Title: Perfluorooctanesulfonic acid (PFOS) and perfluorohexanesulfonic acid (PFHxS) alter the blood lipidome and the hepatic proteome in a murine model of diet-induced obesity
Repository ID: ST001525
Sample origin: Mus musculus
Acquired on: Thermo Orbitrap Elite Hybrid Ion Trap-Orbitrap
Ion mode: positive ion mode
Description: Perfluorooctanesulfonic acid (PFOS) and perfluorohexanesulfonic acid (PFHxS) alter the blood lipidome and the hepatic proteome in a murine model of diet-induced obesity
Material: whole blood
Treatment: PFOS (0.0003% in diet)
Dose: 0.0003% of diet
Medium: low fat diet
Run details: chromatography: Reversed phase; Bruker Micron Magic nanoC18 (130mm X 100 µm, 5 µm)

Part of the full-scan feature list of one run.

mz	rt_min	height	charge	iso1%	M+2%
411.133	41.49	2.2e3	-	-	-
355.504	41.49	2.2e3	-	-	-
391.109	41.49	2.0e3	-	-	-
355.630	41.49	1.8e3	-	-	-
535.006	41.49	1.7e3	-	-	-
582.120	41.49	1.4e3	-	-	-
680.154	41.49	1.2e3	-	-	-
1077.304	41.56	2.2e3	-	-	-
453.219	41.56	2.2e3	-	-	-
354.627	41.56	2.2e3	-	-	-
354.594	41.56	2.0e3	-	-	-
439.203	41.56	1.7e3	-	-	-
605.549	41.56	1.6e3	-	-	-
354.696	41.56	1.5e3	-	-	-
595.135	41.63	2.8e4	-	-	-
354.650	41.63	2.1e3	-	-	-
355.573	41.68	1.7e3	-	-	-
581.241	41.73	1.5e4	1	31	-
402.988	41.86	1.8e3	-	-	-
355.805	41.86	1.0e3	-	-	-
411.172	41.95	3.7e3	-	-	-
399.309	41.95	2.7e3	-	-	-
354.723	42.00	2.1e3	-	-	-
355.430	42.00	1.9e3	-	-	-
531.101	42.00	1.7e3	-	-	-
667.175	42.03	2.0e4	1	56	-
725.162	42.03	1.7e4	-	-	-
417.040	42.03	1.4e4	-	-	-
420.993	42.03	1.1e4	-	-	-
448.099	42.03	7.7e3	-	-	-
802.179	42.03	7.7e3	-	-	-
611.167	42.03	7.5e3	-	-	-
537.148	42.03	7.4e3	-	-	-
669.155	42.03	6.2e3	1	53	-
1097.257	42.03	6.1e3	-	-	-
1118.281	42.03	6.1e3	1	29	-
449.096	42.03	5.0e3	-	-	-
728.160	42.03	3.4e3	-	-	-
442.011	42.03	3.2e3	-	-	-
523.114	42.03	3.1e3	-	-	-
1170.275	42.03	3.0e3	1	42	-
354.657	42.03	3.0e3	-	-	-
746.188	42.03	2.6e3	-	-	-
355.339	42.03	2.6e3	3	63	-
355.544	42.03	2.6e3	-	-	-
354.604	42.03	2.5e3	-	-	-
354.345	42.03	2.4e3	-	-	-
581.084	42.03	2.3e3	-	-	-
354.789	42.03	2.3e3	-	-	-
355.367	42.03	2.2e3	-	-	-
354.775	42.03	2.1e3	-	-	-
821.208	42.03	1.9e3	-	-	-
1001.286	42.03	1.9e3	-	-	-
355.516	42.03	1.8e3	-	-	-
444.104	42.03	1.7e3	-	-	-
384.951	42.03	1.7e3	-	-	-
981.278	42.03	1.6e3	-	-	-
778.210	42.03	1.6e3	-	-	-
951.216	42.03	1.5e3	-	-	-
1294.362	42.03	1.3e3	-	-	-
467.373	42.03	1.3e3	-	-	-
784.166	42.10	5.2e3	1	63	38
354.691	42.10	2.7e3	-	-	-
354.573	42.10	2.4e3	-	-	-
355.447	42.10	2.0e3	-	-	-
771.077	42.10	1.5e3	-	-	-
428.738	42.10	1.4e3	-	-	-
494.049	42.10	1.1e3	-	-	-
425.288	42.17	2.8e4	-	-	-
354.619	42.17	1.8e3	-	-	-
487.109	42.17	1.7e3	-	-	-
778.229	42.17	1.5e3	-	-	-
443.068	42.17	1.4e3	-	-	-
699.038	42.17	1.4e3	-	-	-
1156.277	42.17	1.3e3	-	-	-
756.152	42.17	9.9e2	-	-	-
529.138	42.24	3.7e3	-	-	-
354.337	42.24	2.9e3	3	106	-
1229.295	42.24	1.6e3	-	-	-
784.583	42.24	1.1e3	-	-	-
434.065	42.24	1.0e3	-	-	-
611.184	42.30	2.7e3	-	-	-
471.078	42.30	2.3e3	-	-	-
595.583	42.30	2.3e3	1	59	-
429.439	42.30	1.5e3	-	-	-
895.227	42.30	1.4e3	-	-	-
463.130	42.30	1.3e3	-	-	-
356.335	42.30	1.3e3	-	-	-
395.368	42.30	1.2e3	-	-	-
469.117	42.37	3.9e3	-	-	-
710.166	42.37	2.5e3	-	-	-
786.145	42.37	1.7e3	-	-	-
354.195	42.43	3.2e3	-	-	-
385.117	42.43	1.1e3	-	-	-
355.532	42.48	2.3e3	-	-	-
354.742	42.52	1.5e3	-	-	-
354.608	42.58	4.5e3	-	-	-
355.572	42.58	4.0e3	-	-	-
354.638	42.58	3.8e3	-	-	-
355.528	42.58	3.7e3	-	-	-
